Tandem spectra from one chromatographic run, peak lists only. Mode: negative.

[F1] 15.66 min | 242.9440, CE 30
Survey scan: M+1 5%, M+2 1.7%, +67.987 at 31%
118.9655 (19), 146.9381 (2), 146.9606 (100), 174.9558 (66)

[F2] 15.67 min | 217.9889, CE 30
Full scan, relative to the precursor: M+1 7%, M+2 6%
63.0020 (3), 78.9971 (3), 84.0080 (100), 86.0181 (24), 94.9919 (9), 106.9921 (16), 127.9926 (29), 130.0083 (83), 144.8166 (2), 150.9825 (17), 171.9827 (24), 173.9986 (80), 217.9878 (13)

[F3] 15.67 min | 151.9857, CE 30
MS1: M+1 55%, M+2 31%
63.0020 (16), 64.9977 (38), 94.9919 (2), 106.9921 (30), 107.9955 (5), 108.9878 (100)

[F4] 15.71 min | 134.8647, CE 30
73.0639 (1), 90.9970 (29), 134.8646 (100)

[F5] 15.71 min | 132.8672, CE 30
132.8671 (100)

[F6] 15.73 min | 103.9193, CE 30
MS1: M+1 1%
69.9603 (1), 85.9291 (3), 87.9241 (4), 103.9193 (100)

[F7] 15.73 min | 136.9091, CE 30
87.9242 (4), 92.9190 (100), 92.9926 (14), 93.0336 (10), 93.0447 (3), 93.9193 (2), 108.0206 (4), 116.0877 (2), 134.8815 (2)

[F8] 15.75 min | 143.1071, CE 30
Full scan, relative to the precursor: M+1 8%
59.0016 (3), 79.9566 (3), 89.9118 (3), 98.9057 (4), 98.9598 (3), 125.8982 (5), 143.1070 (100)

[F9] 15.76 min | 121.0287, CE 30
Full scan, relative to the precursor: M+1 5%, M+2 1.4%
74.6661 (4), 78.4891 (4), 82.9115 (4), 91.5239 (3), 93.0335 (23), 121.0287 (100)

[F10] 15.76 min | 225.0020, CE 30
61.9871 (39), 103.9192 (10), 104.9271 (100), 119.0105 (3), 135.0056 (22), 163.0010 (8), 178.9959 (21), 180.9185 (11), 196.9560 (4), 206.9915 (6)

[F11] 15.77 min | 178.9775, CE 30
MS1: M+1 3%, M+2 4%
90.9971 (71), 134.9873 (100), 178.9777 (8)

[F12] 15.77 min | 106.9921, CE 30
63.0020 (100), 76.9813 (7), 94.9920 (50), 106.9919 (3)

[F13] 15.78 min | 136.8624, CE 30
87.9241 (3), 92.9190 (77), 92.9926 (7), 93.0336 (10), 93.0446 (3), 101.0100 (2), 108.0207 (3), 108.9366 (2), 110.0408 (2), 136.8621 (100)

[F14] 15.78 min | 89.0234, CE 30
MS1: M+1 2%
56.4867 (2), 71.0127 (4), 89.0234 (100)

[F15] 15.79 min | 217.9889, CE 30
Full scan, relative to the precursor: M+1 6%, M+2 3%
84.0080 (100), 86.0182 (34), 94.9921 (7), 106.9921 (7), 112.9845 (5), 127.8697 (23), 127.9929 (32), 130.0083 (96), 150.9821 (7), 155.9874 (5), 159.8600 (15), 171.9830 (36), 173.9985 (88), 217.9895 (19)

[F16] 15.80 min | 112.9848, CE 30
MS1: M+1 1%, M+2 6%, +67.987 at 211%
68.9945 (100), 69.0332 (3), 84.9897 (3), 112.9846 (2)

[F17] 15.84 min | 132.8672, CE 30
66.0106 (1), 73.0035 (1), 90.9529 (1), 103.9191 (2), 132.8671 (100)

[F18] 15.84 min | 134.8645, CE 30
90.9235 (3), 90.9971 (70), 94.9920 (5), 103.9194 (5), 104.9271 (3), 134.8646 (100)

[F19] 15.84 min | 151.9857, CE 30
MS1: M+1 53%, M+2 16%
63.0020 (23), 64.9977 (39), 94.9920 (4), 96.9878 (2), 103.9195 (2), 106.9921 (43), 107.9956 (7), 108.9878 (100), 136.0160 (3)

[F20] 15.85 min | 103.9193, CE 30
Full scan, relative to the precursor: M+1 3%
52.0652 (1), 87.9243 (8), 103.9193 (100)

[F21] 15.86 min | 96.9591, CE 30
78.9579 (8), 79.9562 (5), 96.9591 (100)

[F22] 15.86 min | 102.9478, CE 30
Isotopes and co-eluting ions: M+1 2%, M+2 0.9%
50.9922 (9), 56.8923 (9), 87.9242 (100)

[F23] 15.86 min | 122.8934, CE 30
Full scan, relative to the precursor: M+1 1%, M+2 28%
64.0240 (2), 65.9636 (2), 71.9196 (2), 76.9814 (2), 78.9970 (100), 87.9243 (19), 94.9921 (48), 95.0128 (4), 105.9352 (5), 122.8932 (42)

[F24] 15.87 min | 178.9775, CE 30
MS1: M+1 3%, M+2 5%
90.9971 (72), 134.9873 (100), 178.9776 (10)

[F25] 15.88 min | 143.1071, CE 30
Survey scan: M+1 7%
78.9936 (4), 114.9512 (4), 122.8929 (4), 125.8726 (18), 143.1069 (100)

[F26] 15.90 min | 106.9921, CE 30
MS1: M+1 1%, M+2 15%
58.9706 (3), 63.0020 (100), 76.9812 (10), 94.9919 (52), 103.9192 (5), 106.9922 (4)

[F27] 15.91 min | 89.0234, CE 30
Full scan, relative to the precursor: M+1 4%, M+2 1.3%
56.1013 (3), 71.0126 (4), 89.0234 (100)

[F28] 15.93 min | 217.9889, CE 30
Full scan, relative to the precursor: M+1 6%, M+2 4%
84.0080 (48), 86.0178 (6), 106.9918 (5), 122.8928 (6), 124.8901 (7), 127.8694 (100), 127.9926 (7), 128.8773 (16), 130.0083 (31), 150.9824 (5), 159.8595 (71), 171.9836 (5), 173.9983 (41), 217.9893 (6)

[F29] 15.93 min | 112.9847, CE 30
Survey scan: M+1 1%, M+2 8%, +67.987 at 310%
68.9946 (100), 69.0339 (2), 103.0749 (2)

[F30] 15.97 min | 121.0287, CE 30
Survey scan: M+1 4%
50.7133 (3), 56.7530 (3), 64.7537 (3), 65.9337 (3), 69.7664 (4), 93.0334 (21), 121.0286 (100)

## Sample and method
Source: Homo sapiens
Mass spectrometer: Thermo Q Exactive Orbitrap
Method: negative mode, reversed phase
Time: 24 h
Material: cultured cells
Strain: 5637 bladder cancer cell line
Run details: chromatography: Reversed phase; Acquity UPLC HSS T3 (150 x 2.1mm,1.8um); sample source: 5637 cells
Title: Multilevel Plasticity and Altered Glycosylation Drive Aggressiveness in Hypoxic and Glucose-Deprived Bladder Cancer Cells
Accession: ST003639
